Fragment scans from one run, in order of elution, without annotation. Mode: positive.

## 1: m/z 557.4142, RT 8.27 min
large, 15-100%: 261.1460	275.1601	276.1682	305.1740	555.4178
small, 0-15%: 109.0669	135.0489	173.0989	173.1277	210.1571	255.0349	273.1438	275.2037	277.1658	278.1518	299.1588	300.1568	301.1738	303.2030	422.1029	506.3333	557.4212

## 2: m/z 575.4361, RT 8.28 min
large, 15-100%: 317.1719	318.1763	319.1874	320.1961	573.4125
small, 0-15%: 53.0027	70.0651	129.9904	141.0953	150.9722	153.1052	173.1015	232.1899	235.0955	265.9554	273.3443	291.1677	301.1761	318.1064	362.0529	422.3358	551.0500

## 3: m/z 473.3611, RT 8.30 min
large, 15-100%: 473.3586
small, 0-15%: 85.0145	141.0695	153.0907	158.9620	200.9527	206.1241	207.1416	228.9655	293.2108	303.1576	303.2338	338.1306	345.9265	386.2896	403.3130	413.3738	415.9939	431.3412	459.2407	471.2797	471.3299

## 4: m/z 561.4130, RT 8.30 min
large, 15-100%: 305.1735	306.1772	561.4152
small, 0-15%: 49.9107	64.8959	107.0805	111.0362	151.0261	193.1156	195.0992	223.0914	251.0404	261.1461	307.1785	317.2102	319.1933	324.2502	358.1443	475.3218	558.0614	559.3981	559.4642

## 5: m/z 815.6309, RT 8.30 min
large, 15-100%: 184.8960	249.1474	316.3750	365.1362	377.1988	473.3618	490.2353	503.3120	513.3105	515.3369	515.3783	517.2735	531.3925	533.3491	535.2888	555.3731	557.3289	778.5273	783.5546	812.5341	812.5869	813.5746

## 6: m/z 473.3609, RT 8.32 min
large, 15-100%: 473.3574
small, 0-15%: 129.8566	133.1033	191.1024	192.1022	203.1768	204.1018	205.0802	226.9597	233.9688	388.2493	399.3488	413.3653	468.4773	471.2487	471.3254	471.7366

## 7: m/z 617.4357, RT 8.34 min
large, 15-100%: 333.1683	617.4376
small, 0-15%: 109.1083	179.8474	182.1265	210.1136	213.1654	243.1318	249.7466	318.1764	331.1440	334.1662	335.1810	347.2175	359.2088	361.2249	363.2642	577.3320	600.4197	613.5682	614.4267	615.4319

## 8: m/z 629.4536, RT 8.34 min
large, 15-100%: 173.1517	211.0976	214.1549	231.1963	243.1770	301.2108	305.1785	333.1614	345.2013	347.2186	361.2092	371.2286	375.2096	429.2892	445.3567	545.3600	562.4206	563.4133	601.4287	625.9253	626.4375	627.4534

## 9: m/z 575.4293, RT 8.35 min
large, 15-100%: 319.1876	320.1932	573.4114	575.4258
small, 0-15%: 123.0948	129.9848	158.9615	205.0771	227.9791	259.1739	259.2082	293.1677	301.1834	303.1152	305.1698	317.1702	318.1789	321.1912	389.2227	479.3570	511.3378	572.9111

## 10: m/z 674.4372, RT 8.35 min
large, 15-100%: 640.4453	640.9470	641.4464	672.4825
small, 0-15%: 223.0944	226.9539	265.9609	317.1763	389.2285	391.2391	391.2853	403.2359	415.2031	415.3685	417.2256	417.2599	421.2245	641.9390	648.1403	662.4585	671.4648	672.1974

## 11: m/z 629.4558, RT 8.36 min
large, 15-100%: 117.0861	173.1561	185.1310	214.1538	231.1966	233.1817	313.2169	333.1626	345.2006	347.2160	369.2629	371.2295	375.2094	390.2422	411.3787	421.3352	485.3373	561.4072	625.9240	626.4462	626.9373	627.4542

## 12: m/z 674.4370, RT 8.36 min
large, 15-100%: 417.2256	640.4418	640.9456	641.4493	671.4542
small, 0-15%: 129.9845	158.9662	249.1001	265.9629	347.2206	379.2477	391.2486	403.2375	418.2308	469.9201	639.4238	640.5372	641.9611	642.4529	671.4762	671.4923	672.4556

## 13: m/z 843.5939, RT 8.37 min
large, 15-100%: 226.9500	840.5913	841.5786	843.5891
small, 0-15%: 153.0880	209.1120	233.1058	277.2240	291.1303	330.2748	487.2968	545.4174	567.3667	796.0557	798.5093	814.5745	815.0499	815.5789	827.9661	839.5261	839.5905	840.6675

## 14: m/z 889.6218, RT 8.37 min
large, 15-100%: 129.9858	201.1694	273.1175	320.2235	605.3612	608.3835	631.4031	632.4199	707.2777	868.3783	886.6216	887.6466	889.6232
small, 0-15%: 184.0683	451.2935	521.3644	683.5877	684.4822	806.5758	860.9059	873.3484	885.5958

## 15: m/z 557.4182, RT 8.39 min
large, 15-100%: 301.1779	302.1826	557.4196
small, 0-15%: 101.0585	120.0869	121.1023	125.0930	129.9882	187.0381	217.0817	226.9510	266.1665	289.2304	301.1044	301.2274	303.1488	303.1912	337.3046	491.3738	492.3895	517.3773	555.4051

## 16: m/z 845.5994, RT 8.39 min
large, 15-100%: 843.5910	844.0919	845.5938
small, 0-15%: 129.9875	191.1076	265.9571	319.1926	337.9074	487.3017	545.3277	585.3429	589.4254	601.4316	629.4469	645.4142	656.7505	814.5586	815.1186	842.5893	842.6277	843.0884	843.1939

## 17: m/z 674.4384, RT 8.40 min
large, 15-100%: 226.9503	417.2228	418.2325	640.4427	640.9495	641.4459	671.4854	672.4754	672.4911
small, 0-15%: 265.9594	317.1734	345.2443	379.2520	389.1956	391.2502	399.2420	403.2378	411.3573	419.2347	604.5500	641.9612	672.8589

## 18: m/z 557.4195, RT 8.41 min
large, 15-100%: 301.1786	302.1815	557.4158
small, 0-15%: 107.0971	121.0652	159.1125	232.1328	253.0482	272.7337	274.1443	275.1242	285.1802	291.1886	299.1535	299.1997	303.1522	303.1913	305.1700	331.2266	450.4543	541.4044	555.4173

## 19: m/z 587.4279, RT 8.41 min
large, 15-100%: 302.1792	307.1862	317.1734	587.4283
small, 0-15%: 85.9135	201.1642	241.2238	275.2681	276.1298	277.1533	301.1821	303.1974	305.1714	318.1727	331.2272	333.1747	333.2050	346.8926	553.3737	553.8749	585.4335	585.4676

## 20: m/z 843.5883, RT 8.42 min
large, 15-100%: 841.5834	843.5915
small, 0-15%: 243.1796	252.0655	263.1842	265.9631	303.1972	333.2599	335.3140	365.1285	390.3020	576.4265	585.3430	775.5638	809.6129	814.5692	815.0251	818.6224	821.7773	822.4215	839.7732	840.5773

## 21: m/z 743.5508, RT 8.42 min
large, 15-100%: 485.2911	486.2954	487.3048	488.3027	489.3052	491.2888	741.5310	743.5414
small, 0-15%: 113.0928	431.2723	433.2680	447.2639	457.2829	459.2678	461.2472	469.3050	485.3412	490.2772	501.2860	676.4750	708.5384	723.9869

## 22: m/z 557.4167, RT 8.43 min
large, 15-100%: 301.1781	302.1800	557.4186
small, 0-15%: 105.0681	123.1304	143.0912	149.1042	163.1152	164.9207	193.0354	206.0926	263.1775	275.1689	285.1766	299.1602	299.1879	300.1667	303.1910	305.1584	305.1825	523.9016	555.3838

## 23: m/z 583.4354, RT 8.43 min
large, 15-100%: 301.1748	302.1802	317.1678	500.3110	581.4348	583.4313
small, 0-15%: 193.1293	206.0811	233.1212	267.1536	283.2758	298.1754	302.1370	303.1963	304.2004	305.2556	331.2316	345.1960	411.3806	443.3542	537.9440	579.3273

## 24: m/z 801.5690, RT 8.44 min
large, 15-100%: 545.3388	801.5680
small, 0-15%: 158.9621	226.9497	253.1682	401.2144	425.2179	431.2652	460.2638	477.2813	503.3177	515.3332	517.2720	519.2802	542.8947	619.4794	655.6147	699.4790	764.8889	798.5421	799.4985	799.5542

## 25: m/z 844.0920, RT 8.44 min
large, 15-100%: 841.5853	842.5775	844.0905
small, 0-15%: 267.1536	307.2565	402.9495	403.2329	464.2996	505.3916	517.3954	522.4099	529.3636	587.3649	597.4623	719.8563	772.5299	773.5456	777.5453	814.5959	840.5724	841.9288	842.1174

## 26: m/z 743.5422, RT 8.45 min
large, 15-100%: 129.9888	226.9511	265.9592	319.1945	375.1983	401.2362	431.2705	433.2117	461.2431	461.2902	463.3018	485.2875	486.2874	487.2989	488.3019	489.3083	491.2891	589.4504	739.9933	740.5172	741.5361	743.5386

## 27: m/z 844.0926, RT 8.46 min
large, 15-100%: 841.5829	842.5856	844.0944
small, 0-15%: 131.0126	143.1053	226.9529	249.1446	280.1685	332.1821	407.2113	641.5115	642.3125	749.9816	750.5425	774.5460	788.9694	800.3705	815.5331	832.9689	839.9310	841.6866	842.1899

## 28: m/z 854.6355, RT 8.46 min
large, 15-100%: 226.9530	557.3517	816.5742	851.5882	854.6334
small, 0-15%: 157.0422	261.1471	273.1044	335.2442	351.9171	445.2580	456.2877	529.3153	564.7130	569.3342	597.4005	599.3164	713.4521	787.5029	851.6464	852.5495	852.5995

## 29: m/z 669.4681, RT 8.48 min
large, 15-100%: 417.2271	669.4691
small, 0-15%: 226.9519	311.2977	333.2519	345.2353	359.2163	361.2436	375.2187	401.2250	411.2568	413.2718	414.2636	415.1982	415.3195	418.2366	473.2159	561.4107	583.5955	605.3843	666.4786	667.4641

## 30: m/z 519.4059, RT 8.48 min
large, 15-100%: 235.1317	236.1328	517.3839	519.4008
small, 0-15%: 135.1185	148.9296	149.0121	149.1287	167.1012	209.0033	217.1239	217.1503	227.0202	227.1011	233.1183	235.1705	236.9870	262.1434	349.1852	415.2767	433.3385	517.2921

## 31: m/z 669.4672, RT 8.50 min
large, 15-100%: 669.4678
small, 0-15%: 226.9525	317.1650	361.2411	365.1349	387.2045	391.2432	401.2165	411.2690	415.3257	417.2249	418.2294	531.4009	601.4513	647.4529	647.7844	666.4673	666.5099	666.9704	667.1179	667.4704	667.7796

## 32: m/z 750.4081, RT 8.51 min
large, 15-100%: 441.2425	453.3021	471.1592	497.2646	693.3584	694.3643	695.3482	696.3424	709.3817	710.3839	711.3813	712.3792	747.5443
small, 0-15%: 147.1169	251.0813	331.1402	357.0952	387.2072	487.1819	505.1867	639.2830	748.5250

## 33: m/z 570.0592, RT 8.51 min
large, 15-100%: 226.9520	315.1569	570.0561
small, 0-15%: 141.0459	158.8527	158.9669	189.1734	199.1443	245.1555	249.1882	274.2297	275.1789	299.1601	303.1882	317.1683	318.1727	365.1245	417.3277	470.0933	475.3980	505.3893	568.4225

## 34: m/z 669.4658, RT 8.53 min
large, 15-100%: 669.4661
small, 0-15%: 129.9879	158.9636	159.0743	226.9502	265.9626	385.2406	387.2365	389.2253	413.2678	415.2352	601.4343	602.4974	603.4520	618.4296	661.2260	666.3387	666.4724	667.4568	667.5276	667.7834	667.9604

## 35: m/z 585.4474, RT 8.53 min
large, 15-100%: 329.2077	330.2120	411.3568	412.3638	583.4525	585.4557
small, 0-15%: 94.0771	97.0491	104.9979	119.0867	138.0905	159.9710	177.0663	179.1681	235.1319	299.1617	327.2047	344.3300	362.2646	411.4094	519.3944	583.3910

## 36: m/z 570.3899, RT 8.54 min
large, 15-100%: 315.1584	417.3321	570.3917
small, 0-15%: 125.0951	125.1418	129.9892	147.1220	209.1522	226.9483	256.2141	263.1630	292.1896	316.1632	317.1685	341.2927	414.3723	418.3319	471.9696	475.3494	505.3844	516.7344	567.8781

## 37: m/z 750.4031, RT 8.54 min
large, 15-100%: 331.1430	693.3422	709.3791	710.3812	711.3787	712.3867	747.5336
small, 0-15%: 147.1202	251.0833	333.0957	352.0809	471.1500	485.2851	549.4227	613.4595	653.3080	669.4655	669.9809	694.3492	695.3481	727.4828	748.5349

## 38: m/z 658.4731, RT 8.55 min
large, 15-100%: 401.2294	402.2365	655.4676	658.4769
small, 0-15%: 158.9700	173.1570	177.1168	214.1552	226.9493	231.1933	232.2028	289.2491	317.1768	385.2324	399.2124	403.2284	427.2940	495.3285	607.3828	654.4526	654.9445	656.4727

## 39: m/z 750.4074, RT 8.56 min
large, 15-100%: 709.3801	710.3787	711.3815	712.3892	747.5448
small, 0-15%: 129.9870	401.2340	441.3007	471.1516	473.1504	487.1734	669.9793	686.4516	693.3394	693.4100	694.3579	694.4758	695.3512	711.4697	713.3829	746.5238	748.5120

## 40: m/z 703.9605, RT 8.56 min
large, 15-100%: 226.9522	551.3348	663.4517	669.4651	669.9672	670.4723	701.4940
small, 0-15%: 265.9668	319.1867	362.9244	365.1344	404.2355	419.2354	430.9226	495.2686	545.4180	607.3897	608.3866	668.4600	670.9774	671.4775	686.4816

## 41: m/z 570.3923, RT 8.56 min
large, 15-100%: 570.3906
small, 0-15%: 120.9840	158.9608	180.1331	195.1350	205.0803	226.9572	234.2518	276.1723	300.3491	315.1570	316.1518	317.1662	319.1826	417.3288	459.3326	488.3259	489.4602	546.7326	565.0675	567.4402	568.3478

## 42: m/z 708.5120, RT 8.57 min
large, 15-100%: 327.0789	383.1384	439.2056	440.2071	495.2675	496.2687	551.3256	552.3332	607.3911	608.3964	663.4523
small, 0-15%: 251.0505	252.0515	363.1678	365.1396	384.1438	664.4453	665.4774	669.9631	671.4762	705.5020	706.5203

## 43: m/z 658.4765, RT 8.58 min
large, 15-100%: 173.1573	401.2303	402.2343	655.4557	658.4730
small, 0-15%: 115.1109	174.1590	175.1324	185.1321	214.1715	301.2104	371.2419	375.2224	403.2337	429.2778	430.2802	495.2773	601.4219	607.3839	654.9430	655.9377	656.9318

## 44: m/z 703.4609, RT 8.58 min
large, 15-100%: 226.9513	551.3274	663.4548	669.4674	669.9663	670.4697	701.4998
small, 0-15%: 158.9630	361.2321	362.9268	363.9384	365.1321	401.2189	417.2207	430.9120	495.2704	498.8840	607.3922	670.9700	671.4646	671.5054	701.4094

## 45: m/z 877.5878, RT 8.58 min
large, 15-100%: 843.5961	844.0920	844.5969	845.1006	875.5710
small, 0-15%: 131.0900	217.1056	226.9501	265.9582	592.8441	597.4232	832.5331	844.6693	845.6081	846.1068	873.5959	873.6696	874.1097	874.5739	874.6202	875.6184	877.5992

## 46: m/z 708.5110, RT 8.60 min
large, 15-100%: 327.0765	383.1411	439.2035	440.2082	495.2674	496.2632	551.3254	552.3302	607.3876	608.3941	663.4501
small, 0-15%: 139.0759	305.1003	307.1096	328.0828	329.0723	384.1444	429.2657	553.3270	664.4582	670.4714	705.5306

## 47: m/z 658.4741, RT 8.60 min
large, 15-100%: 401.2309	402.2318	658.4766
small, 0-15%: 127.8837	173.1544	185.1394	214.1540	233.1784	317.1747	361.1997	361.2308	369.2634	371.2331	399.2164	403.2371	495.2719	544.3983	551.3243	607.3853	654.9520	655.4506	656.4630

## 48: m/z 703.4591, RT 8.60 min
large, 15-100%: 226.9523	607.3871	663.4512	669.4645	669.9681	670.4729	670.9645	701.4933
small, 0-15%: 158.9626	362.9240	365.1340	417.2331	439.2143	465.3575	495.2652	551.3210	607.4458	682.7867	686.4651	700.4897	700.5905	701.5785

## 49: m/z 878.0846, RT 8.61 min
large, 15-100%: 226.9526	469.9159	843.5908	844.0957	844.1713	844.5996	875.6032	875.6184
small, 0-15%: 190.1287	217.0983	265.9691	313.1815	397.2452	525.3169	580.4227	698.1219	793.4764	843.7362	845.0906	845.6064	846.0956	875.7105

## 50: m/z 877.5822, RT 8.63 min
large, 15-100%: 226.9507	843.5906	844.0974	844.5889	845.0889	845.5997
small, 0-15%: 188.1213	189.1673	362.9171	401.9291	433.2910	469.9306	537.9205	835.8558	853.2201	873.6375	874.0987	874.6500	875.1246	875.4985	875.6091	877.5930

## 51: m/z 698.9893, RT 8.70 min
large, 15-100%: 226.9495	417.2293	430.9160	669.4575	697.4893	698.9879
small, 0-15%: 332.2181	345.1866	362.9251	401.2290	418.2244	419.2379	441.2292	585.4688	645.4302	669.9727	695.5105	695.6076	696.1047	696.4570	696.7795	696.9852

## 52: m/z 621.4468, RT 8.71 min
large, 15-100%: 619.4549	621.4478
small, 0-15%: 99.0514	134.1005	159.0818	184.1110	195.1030	209.1487	210.1134	211.0915	227.1121	250.2274	266.1916	277.1872	311.3014	341.1712	363.2070	391.2752	430.9103	433.3448	435.4087	496.2925

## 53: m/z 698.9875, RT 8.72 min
large, 15-100%: 226.9516	698.9890
small, 0-15%: 123.0771	129.9878	158.9655	169.8698	242.9368	305.1794	307.2695	362.9266	377.2168	381.2322	385.2376	415.2118	415.3174	417.2284	430.9102	632.4894	657.4213	669.4521	697.1508	697.1974

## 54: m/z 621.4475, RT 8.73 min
large, 15-100%: 619.4512	621.4501
small, 0-15%: 125.0614	153.0875	161.0564	177.1427	187.1624	195.1057	211.0938	213.1148	233.1658	252.8677	255.1548	259.1693	303.1839	307.1863	310.7225	315.1458	433.3480	433.4231	551.3666	590.3995

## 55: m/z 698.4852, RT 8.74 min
large, 15-100%: 698.4852
small, 0-15%: 226.9542	311.2869	317.1769	345.1977	362.9173	413.2612	417.2277	417.2867	418.2254	629.4929	635.4851	646.8994	669.9658	678.1172	686.9118	694.9871	695.5040	695.9779	696.2510	696.4858	696.7128

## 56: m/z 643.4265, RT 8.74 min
large, 15-100%: 233.0772	333.1655	359.2280	361.2041	361.2323	362.2472	385.2354	386.2387	387.2413	389.2301	623.4077	641.4684	643.4290
small, 0-15%: 113.9353	164.9196	215.0632	216.9850	219.0991	265.1542	359.2951	374.2101	511.3054

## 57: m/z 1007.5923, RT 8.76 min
large, 15-100%: 226.9489	362.9251	659.3635	939.5970	940.6094	941.6032	1005.6954
small, 0-15%: 197.9730	307.1877	389.1234	405.1387	469.9348	522.3259	573.4088	665.4690	683.3701	684.3644	714.4663	755.4581	764.5558	1004.7123	1005.2422

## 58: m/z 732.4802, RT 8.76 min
large, 15-100%: 226.9532	362.9167	698.4835	698.9891	699.4883	699.9918	729.5292	730.5482
small, 0-15%: 129.9867	193.1124	217.1233	233.0753	285.8649	317.1777	333.9491	477.3326	575.4337	698.5789	728.5310	730.3586	730.8333	730.9771

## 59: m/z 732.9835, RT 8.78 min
large, 15-100%: 226.9505	698.4866	698.9908	699.4882	699.9984
small, 0-15%: 123.0419	153.0878	158.9642	227.9611	337.1253	473.3164	475.3152	529.8567	697.4741	698.1784	698.6259	699.1935	700.4907	700.9771	729.5248	730.5443	732.9883

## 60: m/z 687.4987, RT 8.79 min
large, 15-100%: 173.1532	226.9511	233.1746	271.9390	401.2308	402.2369	684.4942	685.4468	685.4985	687.5078
small, 0-15%: 158.9616	214.1604	231.1871	247.2015	265.9653	329.2418	359.1752	403.2399	429.2603	431.2807	667.8247	683.5037

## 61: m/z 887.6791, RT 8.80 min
large, 15-100%: 887.6813
small, 0-15%: 265.9573	279.1871	362.9346	413.2658	501.3423	536.1504	553.8872	555.3060	601.4365	615.4143	629.3933	630.4052	631.4160	633.4410	725.4834	815.6017	827.5648	843.6417	884.6154	885.0876	885.6382

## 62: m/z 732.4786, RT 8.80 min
large, 15-100%: 698.4813	698.9853	699.4841
small, 0-15%: 158.9634	177.9904	226.9532	265.9544	362.9266	476.3105	661.4795	698.0563	698.8936	699.0895	699.9888	700.4832	700.9384	701.5123	713.4651	728.4797	729.5286	730.5189	730.5281

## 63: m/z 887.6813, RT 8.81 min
large, 15-100%: 885.6394	887.6707
small, 0-15%: 125.1013	319.1842	333.1907	335.1737	365.1444	473.2909	486.9407	519.3761	546.9210	599.4197	629.4050	630.3915	631.4128	632.4216	687.5272	747.5161	749.0150	883.6221	884.5652	885.5743

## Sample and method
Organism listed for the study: Homo sapiens
Instrument: maXis
Study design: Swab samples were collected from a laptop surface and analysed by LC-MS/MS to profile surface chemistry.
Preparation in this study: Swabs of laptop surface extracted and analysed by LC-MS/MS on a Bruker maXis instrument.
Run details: material: laptop surface swab; setting: laptop surface
Dataset: laptop v3
Repository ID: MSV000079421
